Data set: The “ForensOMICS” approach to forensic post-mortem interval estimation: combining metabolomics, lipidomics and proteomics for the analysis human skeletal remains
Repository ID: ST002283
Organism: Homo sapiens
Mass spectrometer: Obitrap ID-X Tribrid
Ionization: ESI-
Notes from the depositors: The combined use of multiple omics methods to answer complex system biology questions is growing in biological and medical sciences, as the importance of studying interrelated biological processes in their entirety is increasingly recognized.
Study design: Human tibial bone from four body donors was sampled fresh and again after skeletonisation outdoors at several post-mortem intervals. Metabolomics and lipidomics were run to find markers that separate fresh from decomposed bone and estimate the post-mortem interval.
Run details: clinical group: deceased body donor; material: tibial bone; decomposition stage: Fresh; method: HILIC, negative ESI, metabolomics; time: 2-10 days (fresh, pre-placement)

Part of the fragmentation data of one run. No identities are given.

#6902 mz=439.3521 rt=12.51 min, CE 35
234.910 50
179.850 31
174.955 29
166.923 100
116.908 29

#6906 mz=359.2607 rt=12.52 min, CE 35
331.266 100
222.884 22
214.965 22
199.882 22
199.024 25
174.955 23
164.926 76
159.075 24
154.898 41
120.068 21
89.127 19

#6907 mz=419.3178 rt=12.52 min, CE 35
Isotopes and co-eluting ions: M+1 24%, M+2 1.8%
357.282 100
282.893 45
220.911 45
193.937 58
151.985 42
141.901 45
102.964 43
89.024 95
82.996 43

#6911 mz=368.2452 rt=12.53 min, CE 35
357.100 26
324.091 100
310.259 25
296.097 55
276.334 27
224.076 62
126.056 25
123.999 24
123.993 29
68.910 24

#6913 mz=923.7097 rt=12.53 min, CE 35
877.706 95
745.609 100
744.611 59
743.612 70
677.695 59
464.081 59
392.152 56
222.825 53
193.992 51
143.921 44
119.893 38
100.976 38

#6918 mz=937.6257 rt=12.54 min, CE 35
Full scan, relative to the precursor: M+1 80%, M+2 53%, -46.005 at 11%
892.621 100
539.108 9
321.242 8
294.316 8
272.103 7
206.957 8
136.936 6
128.060 6
126.917 6
117.881 6
103.872 6

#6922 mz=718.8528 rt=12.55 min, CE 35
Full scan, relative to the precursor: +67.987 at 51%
672.362 40
649.284 16
617.427 17
582.938 18
454.977 18
388.001 18
378.917 33
375.068 21
310.932 28
296.070 17
242.943 35
174.956 100
166.111 19
148.992 18
125.913 15
117.925 17

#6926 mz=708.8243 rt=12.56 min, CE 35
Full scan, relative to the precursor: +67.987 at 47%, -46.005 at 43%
280.224 51
242.943 54
199.819 48
189.783 56
174.956 100
174.949 46
164.927 61
120.924 44
102.020 46

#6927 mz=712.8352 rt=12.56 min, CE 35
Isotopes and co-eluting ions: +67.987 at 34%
620.801 14
593.874 13
440.887 26
381.015 14
372.903 25
304.915 100
174.956 55
159.197 13
155.833 12
123.895 12
92.973 13

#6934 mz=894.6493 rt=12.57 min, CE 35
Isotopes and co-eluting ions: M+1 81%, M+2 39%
770.308 90
487.850 83
222.950 100
214.230 72
120.870 64
103.035 54

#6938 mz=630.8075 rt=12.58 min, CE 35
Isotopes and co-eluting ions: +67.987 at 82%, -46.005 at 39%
464.102 38
455.104 42
368.888 50
354.037 40
342.981 41
207.936 36
193.146 35
174.955 69
164.927 100
136.012 40
117.146 41
100.861 39
97.127 40

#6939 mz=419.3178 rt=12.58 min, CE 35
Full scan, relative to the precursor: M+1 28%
357.281 100
356.295 32
284.804 36
282.316 28
269.012 33
215.196 33
197.953 31
196.151 29
164.926 36
148.949 33
130.063 30
93.884 31
89.024 47
80.045 30

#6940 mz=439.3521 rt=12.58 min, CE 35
430.530 22
341.910 21
338.735 22
277.995 21
219.794 22
214.765 21
192.110 20
174.955 62
166.923 100
138.929 24

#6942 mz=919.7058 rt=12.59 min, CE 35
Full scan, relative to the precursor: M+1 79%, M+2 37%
914.219 1
882.829 1
874.703 44
760.611 2
742.607 100
741.604 21
628.520 2
610.510 3
609.507 1
436.233 1
375.845 1
290.105 1
275.730 1
272.999 1
246.297 1
246.148 1
212.111 1

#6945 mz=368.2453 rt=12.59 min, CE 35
361.174 33
324.092 100
313.199 32
296.096 46
224.076 60
211.831 40
199.043 48
171.795 38
147.901 38

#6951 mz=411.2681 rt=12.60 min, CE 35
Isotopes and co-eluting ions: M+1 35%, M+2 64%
349.137 75
282.281 77
194.778 82
118.071 86
114.976 74
96.104 68
78.918 100

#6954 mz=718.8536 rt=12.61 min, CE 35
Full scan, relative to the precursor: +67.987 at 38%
672.366 27
554.162 24
536.309 26
378.919 28
242.944 92
216.908 23
174.956 100
109.042 20

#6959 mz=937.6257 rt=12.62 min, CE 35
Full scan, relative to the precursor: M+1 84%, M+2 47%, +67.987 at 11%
892.622 100
802.574 9
760.529 10
740.786 9
513.924 9
459.254 9
457.704 9
440.091 9
242.823 8
225.756 8
169.830 8
134.076 7
114.995 5
110.112 5
100.944 4

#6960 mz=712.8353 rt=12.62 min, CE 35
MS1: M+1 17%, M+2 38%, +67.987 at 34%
658.966 16
650.342 14
410.408 14
387.317 13
372.901 28
350.659 12
349.662 15
322.910 12
304.915 100
222.065 13
174.956 45
158.937 13
156.197 12

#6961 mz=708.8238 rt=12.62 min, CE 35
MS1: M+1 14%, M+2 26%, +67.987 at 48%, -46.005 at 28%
664.514 56
626.395 53
586.561 53
574.219 50
458.526 56
449.905 56
418.887 54
368.889 80
318.080 56
269.296 54
232.915 75
181.015 49
181.006 57
174.956 83
164.927 100
111.851 47

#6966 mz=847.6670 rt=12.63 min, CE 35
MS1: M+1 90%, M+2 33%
801.660 64
669.566 100
627.518 60
437.834 20
410.870 20
284.801 21
246.196 22
203.194 20
200.778 18
166.886 19
109.987 13

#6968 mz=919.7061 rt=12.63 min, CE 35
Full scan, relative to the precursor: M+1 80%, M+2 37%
874.702 39
873.704 1
844.830 2
760.613 2
742.607 100
741.604 21
628.520 2
610.511 4
609.509 2
406.030 1
377.168 1

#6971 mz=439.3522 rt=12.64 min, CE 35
366.381 26
234.911 35
230.006 24
174.955 54
166.923 100
164.105 21
160.053 29
155.063 26
74.071 24
74.068 25
68.962 23

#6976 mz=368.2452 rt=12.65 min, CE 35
351.325 32
324.091 100
296.096 38
292.049 32
224.076 66
204.199 32
202.785 31
157.049 42
141.999 32

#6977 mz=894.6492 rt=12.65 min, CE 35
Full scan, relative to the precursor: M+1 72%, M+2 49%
746.198 100
660.278 89
566.547 78
479.450 84
408.447 98
389.719 77
234.241 78
161.031 62
157.940 68
145.047 66
110.005 59
93.977 40

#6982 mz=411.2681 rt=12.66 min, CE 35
291.397 14
264.254 16
240.566 16
173.409 100
173.400 33
86.617 14
80.827 13
78.918 21
67.179 11

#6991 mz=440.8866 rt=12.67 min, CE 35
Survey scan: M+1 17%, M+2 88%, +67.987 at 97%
438.177 5
435.147 5
304.912 84
288.003 5
277.122 5
240.755 5
174.955 100
146.960 28
89.930 5
81.029 5

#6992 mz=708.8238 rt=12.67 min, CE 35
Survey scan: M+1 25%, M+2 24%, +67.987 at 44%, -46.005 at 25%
618.870 43
368.887 78
248.787 50
234.795 43
174.956 100
164.927 82

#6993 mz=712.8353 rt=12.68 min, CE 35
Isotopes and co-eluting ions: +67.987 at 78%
680.410 16
617.577 19
616.031 18
508.879 19
485.249 17
440.889 25
372.899 23
324.368 19
304.915 100
293.111 17
285.038 17
249.127 15
224.951 16
203.989 16
181.790 16
174.957 73
97.081 17

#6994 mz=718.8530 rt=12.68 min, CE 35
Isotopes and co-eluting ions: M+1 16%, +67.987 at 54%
672.358 19
440.225 16
416.727 14
378.919 30
368.353 14
310.930 24
242.944 45
174.956 100
123.991 15
123.985 14
120.073 13

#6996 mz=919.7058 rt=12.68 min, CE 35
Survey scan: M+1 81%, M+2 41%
874.800 2
874.703 42
760.618 2
742.607 100
741.605 22
610.510 5
609.507 2
447.419 1
333.220 1

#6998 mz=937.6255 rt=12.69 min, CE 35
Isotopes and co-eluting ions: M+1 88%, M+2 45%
906.196 8
892.622 100
773.070 8
374.251 7
351.100 7
327.078 8
209.109 6
182.831 5

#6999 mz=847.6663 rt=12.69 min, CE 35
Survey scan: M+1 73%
801.660 67
669.566 100
640.038 20
627.519 57
550.536 22
380.151 21
226.073 16
208.894 17
183.974 15
112.036 11
102.847 10
98.990 10
91.040 10

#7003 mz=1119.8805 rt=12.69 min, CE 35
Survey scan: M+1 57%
1089.049 10
941.781 100
726.910 10
508.967 10
435.196 8
361.132 9
346.228 10
336.872 13
281.868 9
281.162 9
231.909 9
218.845 10
124.136 8
110.055 6

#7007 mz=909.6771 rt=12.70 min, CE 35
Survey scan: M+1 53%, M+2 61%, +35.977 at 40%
491.122 100
329.111 91
248.136 83
215.270 88
162.212 72
154.098 64
137.170 68
123.890 60
113.905 51

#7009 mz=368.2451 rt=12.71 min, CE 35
324.092 100
296.095 36
261.038 28
240.816 24
224.076 94
180.886 24
141.853 26
112.985 27

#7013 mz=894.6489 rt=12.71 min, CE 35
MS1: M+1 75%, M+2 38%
849.578 100
786.922 70
759.517 73
404.437 64
202.760 52
170.014 55
169.067 53
159.922 49
124.056 52
121.007 41
96.132 34

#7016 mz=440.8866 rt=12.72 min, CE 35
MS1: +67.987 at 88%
357.760 7
304.912 76
174.955 100
146.960 29
103.110 7

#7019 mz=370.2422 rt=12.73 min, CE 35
193.224 11
173.412 42
173.403 100
126.413 11
112.985 48
108.436 12
74.529 12
73.751 10
72.614 11
69.482 12
68.995 15

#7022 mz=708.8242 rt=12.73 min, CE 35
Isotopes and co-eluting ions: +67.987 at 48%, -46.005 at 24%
592.000 32
258.269 27
242.943 28
232.914 34
216.870 24
215.142 24
174.956 67
164.927 100
164.920 27
91.875 25

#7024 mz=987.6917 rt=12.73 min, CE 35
941.780 100
792.010 3
705.556 3
687.483 4
687.200 3
668.338 3
519.665 3
485.422 3
313.834 3
287.108 3
262.227 3
162.090 2
136.010 2
126.970 2
125.848 2
123.921 2
119.078 2
112.985 4

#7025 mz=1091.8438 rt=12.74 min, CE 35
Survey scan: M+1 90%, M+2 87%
1055.147 100
885.573 94
240.088 90
227.157 92
196.821 84
123.932 73
104.025 58

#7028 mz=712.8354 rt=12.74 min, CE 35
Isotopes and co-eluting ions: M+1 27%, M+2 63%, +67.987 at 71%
710.739 17
682.312 16
372.901 28
320.275 17
304.915 100
265.108 15
241.974 20
219.985 16
175.872 19
174.956 70
174.949 16
124.094 19
86.009 16

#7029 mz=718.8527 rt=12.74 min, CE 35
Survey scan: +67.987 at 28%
702.308 19
378.919 29
310.931 29
291.261 17
284.729 16
191.898 16
174.956 100
151.008 16

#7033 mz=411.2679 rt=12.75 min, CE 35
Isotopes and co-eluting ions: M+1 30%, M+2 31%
299.762 42
160.995 35
111.017 38
110.939 38
84.886 40
78.918 100
64.066 39

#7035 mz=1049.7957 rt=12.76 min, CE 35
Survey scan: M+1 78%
711.676 98
393.719 89
384.874 98
378.272 92
375.240 85
305.118 91
260.727 100
188.232 78
128.115 63

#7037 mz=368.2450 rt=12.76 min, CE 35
328.976 32
324.092 100
296.097 50
234.114 33
224.075 42
199.046 34
164.938 28
103.073 27

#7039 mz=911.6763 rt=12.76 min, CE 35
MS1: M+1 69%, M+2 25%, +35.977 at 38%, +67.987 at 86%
786.910 100
713.167 90
459.425 86
376.202 82
323.255 92
257.731 87
230.112 82
222.932 85
200.116 83
192.789 71
124.084 79
119.996 63

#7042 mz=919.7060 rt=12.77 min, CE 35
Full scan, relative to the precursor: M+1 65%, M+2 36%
874.703 41
760.615 2
742.607 100
741.605 20
712.563 1
681.299 1
628.521 2
627.517 2
610.511 3
498.565 1
248.292 1
171.906 1

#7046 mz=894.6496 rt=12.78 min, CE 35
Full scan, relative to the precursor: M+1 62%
849.577 100
585.319 59
562.492 49
340.407 43
330.122 42
320.922 41
319.933 45
266.203 43
168.884 36
147.910 36
128.958 30
111.103 27
98.873 31
94.881 21
94.100 25

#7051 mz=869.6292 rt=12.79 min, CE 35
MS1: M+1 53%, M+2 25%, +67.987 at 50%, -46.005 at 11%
807.601 92
655.186 87
463.267 87
442.981 82
388.469 84
344.085 100
303.324 80
269.964 72
250.882 81
172.131 67
160.183 87
120.019 59

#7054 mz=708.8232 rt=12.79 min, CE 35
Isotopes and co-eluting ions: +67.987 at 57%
572.154 43
470.659 46
368.889 49
246.060 40
174.956 63
164.927 100
124.035 37
101.031 37

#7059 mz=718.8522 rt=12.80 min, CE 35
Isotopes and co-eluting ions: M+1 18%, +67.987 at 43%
672.374 44
264.906 41
242.943 53
174.956 100
159.039 53

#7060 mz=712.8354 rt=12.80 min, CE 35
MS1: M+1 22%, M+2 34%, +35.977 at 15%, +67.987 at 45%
412.199 41
304.914 100
299.866 41
295.350 34
274.742 34
201.977 33
200.865 32
174.956 82
124.056 39

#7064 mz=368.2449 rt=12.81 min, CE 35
324.091 100
296.097 46
257.840 30
235.206 32
224.076 75
199.045 35
173.975 32
142.930 34
112.918 31

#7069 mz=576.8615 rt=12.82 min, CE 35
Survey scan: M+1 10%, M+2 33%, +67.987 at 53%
527.577 17
474.045 16
446.851 18
437.127 17
421.481 16
393.107 15
385.877 16
385.281 15
372.899 18
304.912 100
267.841 15
174.955 58
75.999 14
73.088 16

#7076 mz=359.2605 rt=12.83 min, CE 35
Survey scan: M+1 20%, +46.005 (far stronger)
331.266 100
204.110 21
89.024 20
76.074 22

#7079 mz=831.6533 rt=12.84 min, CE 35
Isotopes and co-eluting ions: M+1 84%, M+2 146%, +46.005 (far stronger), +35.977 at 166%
699.555 100
645.852 56
431.288 74
335.267 52
334.190 57
319.252 54
298.058 55
233.032 51
226.897 53
170.191 49
143.936 41
124.004 43
104.905 33
95.059 30
93.879 24

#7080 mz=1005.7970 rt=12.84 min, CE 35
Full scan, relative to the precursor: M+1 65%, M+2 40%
941.780 100
388.153 17
369.320 14
257.915 19
183.162 15
114.915 10
108.012 10

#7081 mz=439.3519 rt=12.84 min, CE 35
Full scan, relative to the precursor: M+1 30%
396.452 91
335.096 83
204.201 89
175.784 86
110.962 88
105.045 100
90.086 80

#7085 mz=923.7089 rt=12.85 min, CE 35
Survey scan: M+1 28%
877.714 43
825.841 34
778.192 35
745.608 100
744.609 57
743.611 47
720.099 34
709.823 38
685.422 32
533.079 33
419.225 39
415.249 30
401.691 32
287.878 27
223.745 28
223.049 30
205.770 28
204.822 32

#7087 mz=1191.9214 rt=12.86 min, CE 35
1056.870 100
1014.821 73
783.558 53
584.007 50
469.162 52
381.069 62
368.149 44
310.737 47
188.060 38
144.186 46
141.110 35
140.921 34
131.050 33
123.897 36

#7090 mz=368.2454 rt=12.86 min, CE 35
324.092 100
296.097 49
270.887 41
224.075 64
156.997 50
150.821 43
119.065 45
85.927 42
63.890 42

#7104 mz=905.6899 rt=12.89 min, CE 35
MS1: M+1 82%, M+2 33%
859.685 100
828.390 51
753.220 49
740.829 40
727.590 61
614.325 40
504.680 42
398.665 46
328.780 48
323.053 47
186.009 35
172.824 37
169.139 33
166.123 32
127.943 28
125.835 28

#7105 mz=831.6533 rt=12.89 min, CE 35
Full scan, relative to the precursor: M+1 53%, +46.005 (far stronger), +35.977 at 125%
765.244 50
699.557 100
625.774 55
536.188 56
260.275 55
124.932 34
123.989 36
122.922 34

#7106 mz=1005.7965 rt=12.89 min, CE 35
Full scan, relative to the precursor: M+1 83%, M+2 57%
941.780 100
303.109 13
265.333 14
133.092 9
104.865 9

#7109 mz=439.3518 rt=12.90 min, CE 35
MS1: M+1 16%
199.224 29
166.923 100
152.136 30
148.838 32
121.890 36
118.894 29

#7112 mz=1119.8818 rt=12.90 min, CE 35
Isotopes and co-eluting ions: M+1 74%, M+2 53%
1117.936 12
941.781 100
509.844 14
494.752 13
407.899 10
270.836 11
170.072 9
161.045 9
135.024 9

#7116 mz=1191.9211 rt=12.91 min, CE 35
1167.252 38
1124.651 38
1117.399 36
1058.765 34
1055.863 100
1013.818 87
849.274 40
837.753 46
752.160 44
562.650 34
560.885 37
506.982 34
414.860 33
319.193 36
285.081 37
245.132 36
135.995 30
119.047 23

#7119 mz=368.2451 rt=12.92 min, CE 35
324.091 100
296.097 48
256.069 33
256.050 32
223.189 31
96.888 37

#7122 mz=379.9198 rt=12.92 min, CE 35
348.124 29
276.909 31
175.959 83
174.955 100
146.960 48
65.904 26

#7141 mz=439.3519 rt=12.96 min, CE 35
376.936 27
302.895 36
174.955 61
166.923 100
81.014 32

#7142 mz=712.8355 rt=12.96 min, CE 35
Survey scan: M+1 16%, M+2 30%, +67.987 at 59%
660.976 25
653.116 25
457.281 25
372.900 27
304.915 100
174.956 51

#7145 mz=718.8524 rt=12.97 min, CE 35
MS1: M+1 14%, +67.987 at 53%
713.893 22
672.363 29
662.912 26
386.199 22
378.917 31
310.930 29
242.944 26
174.956 100
123.998 20
